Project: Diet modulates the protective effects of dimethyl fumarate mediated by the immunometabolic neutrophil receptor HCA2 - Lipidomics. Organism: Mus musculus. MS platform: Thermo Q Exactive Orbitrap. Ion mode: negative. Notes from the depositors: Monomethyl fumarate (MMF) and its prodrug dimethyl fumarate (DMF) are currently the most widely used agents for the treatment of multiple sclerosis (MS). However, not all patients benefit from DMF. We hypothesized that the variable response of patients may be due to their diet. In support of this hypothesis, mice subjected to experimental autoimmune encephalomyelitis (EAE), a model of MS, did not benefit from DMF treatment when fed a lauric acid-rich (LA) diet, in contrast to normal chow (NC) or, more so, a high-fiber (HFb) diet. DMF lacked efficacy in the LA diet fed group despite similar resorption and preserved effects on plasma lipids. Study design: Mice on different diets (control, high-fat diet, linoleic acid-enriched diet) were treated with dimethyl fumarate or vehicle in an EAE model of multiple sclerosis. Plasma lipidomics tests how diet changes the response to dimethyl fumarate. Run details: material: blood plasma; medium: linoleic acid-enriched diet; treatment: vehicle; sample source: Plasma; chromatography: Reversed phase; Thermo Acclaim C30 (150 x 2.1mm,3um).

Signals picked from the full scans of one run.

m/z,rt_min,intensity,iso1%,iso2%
639.522,14.53,3.6e5,-,-
293.176,14.53,3.5e5,20,-
882.631,14.53,3.0e5,59,-
822.565,14.53,2.9e5,55,-
1115.613,14.53,2.8e5,66,26
629.494,14.53,2.6e5,39,-
1183.600,14.53,2.3e5,53,-
796.588,14.53,1.9e5,-,-
1251.587,14.53,1.6e5,53,-
890.553,14.53,1.5e5,-,-
758.573,14.53,1.3e5,-,-
958.541,14.53,1.3e5,52,-
898.582,14.53,1.3e5,66,-
826.564,14.53,1.2e5,-,-
1094.518,14.53,7.5e4,-,-
770.535,14.53,6.2e4,-,-
802.489,14.53,6.0e4,-,-
950.616,14.53,6.0e4,-,-
829.580,14.53,4.4e4,-,-
824.471,14.53,4.3e4,-,-
996.573,14.53,4.2e4,-,-
960.444,14.53,4.1e4,-,-
1064.564,14.53,3.4e4,-,-
864.537,14.58,8.0e5,49,-
932.525,14.58,7.3e5,48,17
1000.513,14.58,5.3e5,-,-
872.580,14.58,4.8e5,60,-
588.899,14.58,4.7e5,-,-
520.912,14.58,4.1e5,-,-
1068.500,14.58,4.0e5,-,-
814.600,14.58,3.6e5,53,-
1508.923,14.58,2.5e5,89,-
656.513,14.58,2.2e5,-,-
862.599,14.58,1.8e5,-,-
954.605,14.58,1.8e5,60,-
758.608,14.58,1.8e5,-,-
452.924,14.58,1.8e5,-,-
325.185,14.58,1.7e5,-,-
1022.593,14.58,1.5e5,-,-
316.948,14.58,1.3e5,-,-
1417.882,14.58,1.3e5,-,-
962.649,14.58,1.2e5,-,-
1090.580,14.58,1.2e5,-,-
1158.567,14.58,1.0e5,-,-
339.200,14.58,9.8e4,-,-
311.169,14.58,9.7e4,-,-
1062.823,14.58,7.5e4,77,-
1034.558,14.58,5.7e4,-,-
928.838,14.58,4.0e4,-,-
967.573,14.58,3.8e4,-,-
361.164,14.63,6.8e5,-,-
894.662,14.63,5.4e5,60,-
1016.728,14.63,4.8e5,-,-
665.538,14.63,3.6e5,-,-
886.614,14.63,2.4e5,57,-
1076.544,14.63,1.8e5,-,-
378.154,14.63,1.6e5,-,-
1265.600,14.69,8.3e5,56,-
654.604,14.69,1.5e5,-,-
824.663,14.73,1.1e6,44,-
1943.301,14.73,7.7e5,79,-
2755.956,14.73,6.6e5,56,-
872.642,14.73,5.7e5,-,-
1007.664,14.73,4.3e5,-,-
846.565,14.73,3.6e5,-,-
942.652,14.73,3.0e5,-,-
1755.329,14.73,2.5e5,94,-
1820.334,14.73,2.5e5,104,-
2823.947,14.73,1.8e5,-,-
1055.623,14.73,1.5e5,-,-
2618.984,14.79,1.1e6,196,-
939.679,14.79,1.0e6,69,-
901.703,14.79,9.5e5,67,17
870.666,14.79,8.2e5,-,-
874.666,14.79,8.1e5,53,-
2686.975,14.79,5.9e5,175,-
1660.329,14.79,4.8e5,78,-
798.598,14.79,4.2e5,-,-
987.633,14.79,3.6e5,90,-
1591.251,14.79,3.3e5,-,-
1753.355,14.79,2.9e5,-,-
788.620,14.79,2.8e5,-,-
1728.314,14.79,2.7e5,109,90
1156.668,14.79,2.2e5,-,-
1687.341,14.79,2.0e5,111,-
2593.970,14.79,2.0e5,-,-
362.167,14.79,1.8e5,-,-
808.619,14.79,1.3e5,-,-
1824.316,14.79,1.2e5,-,-
742.540,14.83,1.0e6,-,-
650.610,14.83,7.5e5,48,-
960.705,14.83,5.9e5,-,-
696.615,14.83,5.6e5,-,-
915.635,14.83,5.1e5,48,52
2364.556,14.83,5.1e5,-,-
1238.775,14.83,4.5e5,-,-
704.563,14.83,3.5e5,-,-
1401.880,14.83,3.0e5,-,-
969.689,14.83,2.2e5,-,-
794.651,14.90,1.0e6,-,-
1466.909,14.90,8.5e5,96,-
1675.320,14.90,6.3e5,-,-
1543.250,14.90,4.2e5,100,-
799.570,14.90,3.6e5,-,-
1743.304,14.90,3.3e5,-,-
1618.877,14.90,3.1e5,-,-
1797.299,14.90,1.5e5,-,-
2609.951,14.90,1.3e5,-,-
800.618,14.97,1.1e6,52,-
624.594,14.97,9.1e5,45,-
670.600,14.97,5.3e5,-,-
806.610,14.97,4.2e5,57,-
840.614,14.97,3.0e5,-,-
802.563,14.97,2.3e5,-,-
1946.265,14.97,1.6e5,-,-
864.612,14.97,1.5e5,-,-
592.568,15.03,1.1e6,45,-
1644.339,15.03,1.1e6,107,-
1712.325,15.03,7.5e5,116,58
902.611,15.03,6.6e5,49,-
1279.826,15.03,6.4e5,63,-
1780.310,15.03,5.9e5,104,-
774.602,15.03,5.6e5,46,-
1647.294,15.03,4.8e5,106,56
1715.281,15.03,3.8e5,107,62
1848.299,15.03,3.7e5,123,-
1916.287,15.03,2.4e5,-,-
1038.585,15.03,1.6e5,-,-
1103.610,15.09,9.8e5,52,-
1618.327,15.09,8.4e5,99,62
680.620,15.09,7.5e5,52,-
1171.598,15.09,6.8e5,52,16
769.624,15.09,5.6e5,-,-
1755.302,15.09,4.5e5,-,-
822.565,15.09,3.7e5,-,-
1823.288,15.09,3.6e5,-,-
1239.584,15.09,3.3e5,56,-
889.621,15.09,3.0e5,-,-
1783.273,15.09,2.9e5,99,-
1891.275,15.09,2.6e5,60,-
863.687,15.09,2.6e5,-,-
1025.594,15.09,2.3e5,-,-
957.607,15.09,2.3e5,-,-
1852.264,15.09,2.2e5,67,-
981.654,15.09,2.2e5,-,-
1307.573,15.09,2.0e5,42,-
823.631,15.09,2.0e5,-,-
1958.261,15.09,1.8e5,-,-
1919.248,15.09,1.5e5,110,-
1052.611,15.09,1.4e5,-,-
1120.599,15.09,1.2e5,-,-
734.499,15.09,9.2e4,-,-
892.643,15.09,9.1e4,-,-
1185.613,15.09,8.1e4,-,-
996.614,15.15,7.7e5,49,-
848.581,15.15,5.0e5,58,-
944.667,15.15,3.3e5,-,-
1375.559,15.15,1.3e5,-,-
1987.240,15.15,1.1e5,-,-
904.663,15.15,1.0e5,-,-
936.612,15.21,1.1e6,46,81
936.674,15.21,9.8e5,57,-
1709.320,15.21,7.8e5,-,-
1668.353,15.21,6.5e5,-,-
970.570,15.21,6.2e5,70,97
646.614,15.21,5.2e5,-,-
1778.313,15.21,5.0e5,-,-
931.702,15.21,4.2e5,-,-
1711.330,15.21,4.2e5,-,-
896.683,15.21,4.0e5,-,-
883.692,15.21,3.9e5,-,-
884.690,15.21,3.8e5,45,-
1736.341,15.21,3.7e5,-,-
912.633,15.21,3.6e5,44,-
707.595,15.21,3.5e5,-,-
734.632,15.21,2.9e5,-,-
938.782,15.21,2.6e5,-,-
1914.283,15.21,2.5e5,-,-
680.576,15.21,2.5e5,-,-
805.583,15.21,2.2e5,-,-
1871.307,15.21,2.0e5,-,-
1981.266,15.21,1.8e5,99,60
980.622,15.21,1.8e5,-,-
838.598,15.21,1.8e5,-,-
2050.251,15.21,1.5e5,-,-
2013.255,15.21,1.3e5,-,-
803.566,15.21,1.0e5,-,-
2118.239,15.21,9.8e4,-,-
1862.296,15.21,9.6e4,-,-
850.610,15.21,9.5e4,-,-
772.588,15.26,7.2e5,58,-
1058.636,15.26,7.0e5,52,-
1239.831,15.26,5.5e5,80,-
1064.601,15.26,4.8e5,51,24
1193.825,15.26,3.2e5,69,-
1126.623,15.26,3.1e5,-,-
1004.663,15.26,2.9e5,-,-
1132.588,15.26,2.8e5,67,-
1200.577,15.26,2.4e5,-,-
682.633,15.26,1.9e5,-,-
